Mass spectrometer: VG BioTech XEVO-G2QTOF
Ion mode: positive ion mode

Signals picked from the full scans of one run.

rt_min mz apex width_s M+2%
3.00 110.021 5.4e2 1 -
3.00 515.106 4.6e2 1 -
3.00 517.121 4.5e2 1 -
3.01 517.139 5.1e2 1 -
3.01 365.133 4.0e2 1 -
3.01 709.175 7.7e2 1 -
3.01 627.170 5.6e2 1 -
3.02 149.072 5.5e2 1 -
3.02 110.019 6.0e2 1 -
3.02 186.957 3.9e2 3 -
3.02 261.127 4.7e2 1 -
3.02 691.202 7.4e2 1 -
3.02 347.124 4.9e2 2 -
3.02 128.950 4.7e2 3 -
3.03 478.146 4.1e2 2 -
3.03 517.132 5.9e2 1 -
3.03 149.074 7.7e2 2 -
3.03 130.159 6.5e2 4 -
3.03 710.215 5.5e2 2 -
3.03 692.193 4.5e2 1 -
3.03 365.133 4.4e2 1 -
3.03 347.132 5.0e2 2 -
3.04 594.257 3.5e2 1 -
3.04 707.189 6.7e2 1 -
3.04 354.097 4.6e2 1 -
3.05 337.105 4.0e2 1 -
3.05 543.141 6.4e2 1 -
3.05 728.152 5.4e2 1 -
3.05 190.050 9.1e2 1 -
3.05 551.118 7.5e2 2 -
3.05 728.181 7.0e2 1 -
3.05 338.098 4.9e2 1 -
3.05 401.164 9.2e2 2 -
3.05 179.031 3.5e2 1 -
3.06 145.065 6.5e2 1 -
3.06 735.157 4.7e2 1 -
3.06 601.088 5.3e2 1 -
3.06 543.128 5.2e2 2 -
3.06 377.082 5.1e2 0 -
3.06 394.059 6.2e2 2 -
